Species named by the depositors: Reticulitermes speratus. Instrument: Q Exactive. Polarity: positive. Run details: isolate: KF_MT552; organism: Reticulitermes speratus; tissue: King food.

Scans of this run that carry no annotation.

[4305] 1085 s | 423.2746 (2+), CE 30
m/z:77.1119 | intensity:10
m/z:80.0551 | intensity:16
m/z:87.0444 | intensity:20
m/z:89.0605 | intensity:100
m/z:91.5893 | intensity:15
m/z:91.5945 | intensity:35
m/z:97.0654 | intensity:11
m/z:99.0438 | intensity:13
m/z:100.3399 | intensity:11
m/z:102.1127 | intensity:9
m/z:106.5405 | intensity:10
m/z:108.9269 | intensity:12
m/z:110.5252 | intensity:11
m/z:115.0760 | intensity:10
m/z:123.0813 | intensity:12
m/z:133.0861 | intensity:65
m/z:149.0231 | intensity:13
m/z:168.5620 | intensity:13
m/z:177.1128 | intensity:31
m/z:215.6315 | intensity:13
m/z:242.8721 | intensity:12
m/z:251.0471 | intensity:19
m/z:259.5469 | intensity:12
m/z:354.2089 | intensity:13
m/z:435.3665 | intensity:12
m/z:624.6329 | intensity:14

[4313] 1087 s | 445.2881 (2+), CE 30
m/z:69.0707 | intensity:12
m/z:73.0292 | intensity:10
m/z:80.0552 | intensity:11
m/z:85.0647 | intensity:6
m/z:86.6868 | intensity:6
m/z:87.0447 | intensity:14
m/z:89.0606 | intensity:100
m/z:91.5940 | intensity:12
m/z:95.5116 | intensity:6
m/z:97.0651 | intensity:6
m/z:102.0684 | intensity:7
m/z:111.0809 | intensity:10
m/z:111.1177 | intensity:9
m/z:124.0807 | intensity:8
m/z:131.0705 | intensity:11
m/z:133.0863 | intensity:98
m/z:146.0952 | intensity:6
m/z:155.0991 | intensity:8
m/z:169.0862 | intensity:6
m/z:177.1123 | intensity:29
m/z:203.1292 | intensity:9
m/z:204.3407 | intensity:5
m/z:221.1395 | intensity:10
m/z:294.8373 | intensity:5
m/z:343.2054 | intensity:9
m/z:359.0287 | intensity:9
m/z:361.2159 | intensity:11
m/z:362.1010 | intensity:5
m/z:449.3482 | intensity:6
m/z:538.1514 | intensity:6
m/z:554.0490 | intensity:6
m/z:771.0657 | intensity:7

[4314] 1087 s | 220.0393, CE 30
m/z:59.0500 | intensity:37
m/z:68.9490 | intensity:31
m/z:89.0604 | intensity:41
m/z:97.0078 | intensity:59
m/z:98.9170 | intensity:37
m/z:101.0601 | intensity:30
m/z:118.9432 | intensity:49
m/z:125.0037 | intensity:31
m/z:127.1453 | intensity:33
m/z:128.9517 | intensity:33
m/z:129.0916 | intensity:42
m/z:135.9460 | intensity:100
m/z:136.9534 | intensity:60
m/z:141.9592 | intensity:50
m/z:153.9564 | intensity:87
m/z:155.9341 | intensity:47
m/z:157.8359 | intensity:34
m/z:159.9693 | intensity:68
m/z:163.1117 | intensity:38
m/z:175.1482 | intensity:33
m/z:175.9069 | intensity:32
m/z:177.9565 | intensity:83
m/z:178.9998 | intensity:35
m/z:203.1431 | intensity:50
m/z:205.1595 | intensity:100

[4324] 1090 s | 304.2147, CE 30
m/z:55.0550 | intensity:1
m/z:69.0707 | intensity:26
m/z:70.0741 | intensity:1
m/z:71.0499 | intensity:2
m/z:111.1174 | intensity:100
m/z:112.1207 | intensity:9
m/z:199.1697 | intensity:8

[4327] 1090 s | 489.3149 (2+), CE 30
m/z:68.0575 | intensity:4
m/z:72.8050 | intensity:5
m/z:73.0294 | intensity:8
m/z:73.2935 | intensity:4
m/z:74.5743 | intensity:5
m/z:80.0557 | intensity:6
m/z:87.0447 | intensity:12
m/z:89.0606 | intensity:100
m/z:90.9484 | intensity:7
m/z:91.5905 | intensity:9
m/z:91.5952 | intensity:9
m/z:102.0682 | intensity:16
m/z:109.1017 | intensity:5
m/z:111.0447 | intensity:5
m/z:113.0600 | intensity:7
m/z:124.0813 | intensity:9
m/z:126.6273 | intensity:5
m/z:133.0864 | intensity:80
m/z:138.5812 | intensity:5
m/z:169.0873 | intensity:6
m/z:172.8764 | intensity:5
m/z:177.1129 | intensity:27
m/z:185.4893 | intensity:5
m/z:199.1252 | intensity:10
m/z:221.1374 | intensity:6
m/z:241.0543 | intensity:7
m/z:309.1513 | intensity:12
m/z:327.1628 | intensity:26
m/z:328.1652 | intensity:9
m/z:333.2192 | intensity:6
m/z:355.5463 | intensity:5
m/z:455.8823 | intensity:6
m/z:590.0987 | intensity:6
m/z:707.9891 | intensity:6
m/z:750.4784 | intensity:6
m/z:752.5115 | intensity:8

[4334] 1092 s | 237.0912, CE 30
m/z:59.0500 | intensity:4
m/z:70.9585 | intensity:3
m/z:72.9378 | intensity:3
m/z:78.9978 | intensity:5
m/z:87.0448 | intensity:3
m/z:88.9694 | intensity:5
m/z:89.0603 | intensity:3
m/z:90.9487 | intensity:3
m/z:97.0083 | intensity:30
m/z:106.9927 | intensity:41
m/z:107.0861 | intensity:4
m/z:111.0240 | intensity:7
m/z:111.9849 | intensity:13
m/z:113.9642 | intensity:7
m/z:125.0030 | intensity:100
m/z:129.9951 | intensity:4
m/z:130.9794 | intensity:10
m/z:131.0858 | intensity:4
m/z:134.9873 | intensity:31
m/z:146.9743 | intensity:5
m/z:148.9901 | intensity:8
m/z:149.0236 | intensity:20
m/z:152.9978 | intensity:92
m/z:154.0018 | intensity:4
m/z:156.0111 | intensity:7
m/z:159.0652 | intensity:4
m/z:159.1172 | intensity:3
m/z:161.1332 | intensity:8
m/z:167.0493 | intensity:11
m/z:168.9931 | intensity:3
m/z:174.0216 | intensity:11
m/z:177.0344 | intensity:8
m/z:179.1431 | intensity:9
m/z:195.0447 | intensity:9
m/z:201.1643 | intensity:4
m/z:219.1739 | intensity:5

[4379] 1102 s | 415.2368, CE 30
m/z:97.0651 | intensity:26
m/z:109.1019 | intensity:70
m/z:116.0530 | intensity:35
m/z:123.1176 | intensity:41
m/z:231.1284 | intensity:33
m/z:313.2067 | intensity:100
m/z:314.2057 | intensity:35
m/z:331.2166 | intensity:92
m/z:347.2898 | intensity:27

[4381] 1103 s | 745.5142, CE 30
m/z:178.0200 | intensity:38
m/z:179.0221 | intensity:5
m/z:196.0306 | intensity:8
m/z:251.1537 | intensity:4
m/z:271.9813 | intensity:5
m/z:289.1184 | intensity:4
m/z:295.1921 | intensity:26
m/z:296.2000 | intensity:5
m/z:296.2588 | intensity:5
m/z:313.2050 | intensity:100
m/z:314.2093 | intensity:32
m/z:331.2161 | intensity:65
m/z:332.2189 | intensity:23
m/z:348.9400 | intensity:5
m/z:354.2674 | intensity:4
m/z:355.2531 | intensity:7
m/z:356.2566 | intensity:5
m/z:369.2323 | intensity:17
m/z:370.2357 | intensity:8
m/z:371.2653 | intensity:5
m/z:373.2608 | intensity:8
m/z:387.2431 | intensity:8
m/z:388.2436 | intensity:6
m/z:415.2355 | intensity:24
m/z:416.2450 | intensity:18
m/z:417.2448 | intensity:5

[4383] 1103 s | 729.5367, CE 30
m/z:53.9338 | intensity:5
m/z:65.9447 | intensity:5
m/z:161.0298 | intensity:100
m/z:162.0312 | intensity:37
m/z:163.0277 | intensity:17
m/z:308.1733 | intensity:6
m/z:313.2742 | intensity:9
m/z:333.2500 | intensity:23
m/z:334.2513 | intensity:18
m/z:371.2648 | intensity:63
m/z:372.2675 | intensity:42
m/z:373.2653 | intensity:19
m/z:399.2599 | intensity:65
m/z:400.2625 | intensity:43
m/z:401.2592 | intensity:19
m/z:609.4944 | intensity:21
m/z:610.4973 | intensity:25
m/z:611.5029 | intensity:10
m/z:716.7192 | intensity:7

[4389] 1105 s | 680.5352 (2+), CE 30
m/z:95.0863 | intensity:2
m/z:109.1017 | intensity:1
m/z:112.0286 | intensity:5
m/z:149.0125 | intensity:2
m/z:223.0490 | intensity:4
m/z:231.1432 | intensity:23
m/z:231.6448 | intensity:5
m/z:240.1478 | intensity:1
m/z:295.1920 | intensity:1
m/z:313.2057 | intensity:4
m/z:313.2730 | intensity:3
m/z:331.2157 | intensity:3
m/z:350.2581 | intensity:100
m/z:350.7596 | intensity:45
m/z:351.2606 | intensity:9
m/z:369.2312 | intensity:2
m/z:370.7717 | intensity:1
m/z:380.2862 | intensity:2
m/z:387.2421 | intensity:9
m/z:388.2458 | intensity:2

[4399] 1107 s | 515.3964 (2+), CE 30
m/z:81.0707 | intensity:2
m/z:83.0863 | intensity:2
m/z:85.1020 | intensity:4
m/z:91.5950 | intensity:2
m/z:95.0863 | intensity:5
m/z:97.1018 | intensity:1
m/z:109.1020 | intensity:4
m/z:112.0287 | intensity:13
m/z:112.5302 | intensity:1
m/z:123.1173 | intensity:2
m/z:131.0019 | intensity:2
m/z:149.0125 | intensity:4
m/z:194.1250 | intensity:1
m/z:223.0493 | intensity:11
m/z:231.1432 | intensity:44
m/z:231.6449 | intensity:12
m/z:232.1456 | intensity:1
m/z:239.2374 | intensity:1
m/z:240.1477 | intensity:2
m/z:295.1915 | intensity:3
m/z:313.2057 | intensity:10
m/z:313.2397 | intensity:1
m/z:313.2732 | intensity:6
m/z:314.2090 | intensity:2
m/z:314.2778 | intensity:2
m/z:331.2161 | intensity:6
m/z:350.2581 | intensity:100
m/z:350.7598 | intensity:47
m/z:351.2610 | intensity:10
m/z:369.2322 | intensity:2
m/z:380.2861 | intensity:1
m/z:387.2422 | intensity:18
m/z:388.2449 | intensity:4
m/z:405.2533 | intensity:1

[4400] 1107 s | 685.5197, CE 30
m/z:57.0708 | intensity:6
m/z:71.0865 | intensity:5
m/z:85.1020 | intensity:4
m/z:91.0584 | intensity:5
m/z:95.0864 | intensity:6
m/z:101.0410 | intensity:7
m/z:109.1021 | intensity:3
m/z:135.0237 | intensity:9
m/z:153.0344 | intensity:7
m/z:156.0711 | intensity:4
m/z:157.0672 | intensity:10
m/z:173.0393 | intensity:14
m/z:191.0493 | intensity:7
m/z:239.0954 | intensity:3
m/z:313.2733 | intensity:26
m/z:333.2217 | intensity:11
m/z:345.2225 | intensity:5
m/z:347.2377 | intensity:10
m/z:355.2424 | intensity:4
m/z:359.0288 | intensity:6
m/z:360.0299 | intensity:4
m/z:361.0287 | intensity:3
m/z:361.2543 | intensity:4
m/z:373.2534 | intensity:100
m/z:374.2563 | intensity:18
m/z:381.2574 | intensity:8
m/z:387.2684 | intensity:4
m/z:391.2640 | intensity:23
m/z:392.2678 | intensity:3
m/z:412.3114 | intensity:3
m/z:413.3078 | intensity:14
m/z:415.3009 | intensity:10
m/z:555.4518 | intensity:5
m/z:573.4678 | intensity:29
m/z:574.4728 | intensity:11
m/z:581.4734 | intensity:10
